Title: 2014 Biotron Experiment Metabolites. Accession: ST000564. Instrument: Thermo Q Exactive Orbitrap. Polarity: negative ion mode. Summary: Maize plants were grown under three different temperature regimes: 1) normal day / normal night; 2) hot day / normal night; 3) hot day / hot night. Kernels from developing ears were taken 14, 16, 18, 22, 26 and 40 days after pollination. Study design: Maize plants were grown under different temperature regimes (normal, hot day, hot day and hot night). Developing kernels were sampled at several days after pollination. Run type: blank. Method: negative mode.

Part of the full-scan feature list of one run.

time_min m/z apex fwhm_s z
17.33 133.0601 2.0e4 3 -
17.34 100.0062 5.0e4 2 -
17.34 152.0463 2.6e4 5 -
17.34 125.9527 2.5e4 10 -
17.34 173.0343 2.4e4 5 -
17.34 144.0520 2.2e4 4 -
17.34 135.0392 2.2e4 5 -
17.34 311.9808 2.1e4 6 -
17.34 125.0144 4.6e4 4 -
17.34 124.0065 4.5e4 7 -
17.34 136.0626 3.6e4 12 -
17.34 187.0374 3.2e4 2 -
17.34 126.0318 2.9e4 5 -
17.34 176.0574 2.8e4 1 -
17.34 210.0534 2.7e4 3 -
17.34 177.0529 2.7e4 3 -
17.34 110.0469 2.6e4 2 -
17.34 198.0536 2.5e4 4 -
17.34 146.9386 2.4e4 12 -
17.34 147.0552 2.3e4 2 -
17.34 87.0195 2.0e4 2 -
17.34 199.0619 1.8e4 3 -
17.35 151.0512 2.7e4 3 -
17.35 130.9548 2.5e4 4 -
17.35 223.0733 2.0e4 3 -
17.35 159.0196 2.4e4 2 -
17.35 175.0256 2.1e4 3 -
17.36 118.0175 3.1e4 8 -
17.36 135.9449 2.0e4 2 -
17.36 120.0395 2.2e4 3 -
17.36 129.9469 2.0e4 3 -
17.36 80.9743 1.9e4 2 -
17.37 122.0248 4.0e4 2 -
17.37 123.0563 3.0e4 4 -
17.37 185.0703 2.2e4 8 -
17.37 210.0783 1.8e4 2 -
17.37 90.0323 1.6e4 2 -
17.38 89.0227 2.1e4 4 -
17.38 105.9355 2.0e4 4 -
17.39 126.0559 1.8e4 2 -
17.39 124.0063 3.9e4 4 -
17.40 100.0063 5.1e4 6 -
17.40 154.0366 2.0e4 3 -
17.40 125.0144 5.4e4 3 -
17.40 203.0362 2.2e4 3 -
17.42 171.0551 2.0e5 1 -
17.42 221.0579 1.9e5 2 -
17.42 204.0314 1.9e5 1 -
17.42 160.0626 1.9e5 1 -
17.42 137.0103 1.9e5 2 -
17.42 200.0574 1.9e5 2 -
17.42 163.0261 1.8e5 1 -
17.42 188.0575 1.8e5 2 -
17.42 205.0394 1.7e5 2 -
17.42 149.0342 1.7e5 2 -
17.42 218.0472 1.7e5 2 -
17.42 148.0628 1.7e5 1 -
17.42 208.0626 1.6e5 1 -
17.42 195.0308 1.6e5 1 -
17.42 184.0504 1.6e5 1 -
17.42 134.0235 1.6e5 1 -
17.42 173.0221 1.6e5 1 -
17.42 122.0239 1.5e5 1 -
17.42 151.0175 1.5e5 2 -
17.42 170.0230 1.5e5 1 -
17.42 163.9555 1.4e5 2 -
17.42 187.0618 1.4e5 1 -
17.42 170.0107 1.4e5 2 -
17.42 161.0344 1.4e5 2 -
17.42 164.0577 1.3e5 2 -
17.42 173.9365 1.3e5 2 -
17.42 127.9316 1.3e5 1 -
17.42 148.0390 1.2e5 1 -
17.42 182.0232 1.2e5 2 -
17.42 95.0360 1.2e5 1 -
17.42 150.9476 1.2e5 2 -
17.42 149.0219 1.1e5 2 -
17.42 205.0517 1.1e5 1 -
17.42 177.0208 1.0e5 2 -
17.42 208.0503 9.7e4 2 -
17.42 111.9375 9.4e4 1 -
17.42 223.0735 9.4e4 2 -
17.42 110.0470 9.4e4 2 -
17.42 220.0628 9.3e4 1 -
17.42 126.0313 9.2e4 1 -
17.42 125.0468 9.0e4 1 -
17.42 175.0621 9.0e4 1 -
17.42 152.9394 8.9e4 3 -
17.42 164.0459 8.2e4 1 -
17.43 112.0188 6.6e4 2 -
17.43 119.0126 1.7e4 3 -
17.44 126.0559 2.1e4 3 -
17.45 197.9754 2.0e4 6 -
17.46 112.0186 5.5e4 2 -
17.46 125.0144 3.6e4 3 -
17.46 177.0330 2.3e4 2 -
17.46 89.9867 1.6e4 2 -
17.46 124.9993 2.1e4 2 -
17.46 112.9854 1.7e4 2 -
17.47 228.9884 1.7e4 2 -
17.48 127.0512 1.6e4 2 -
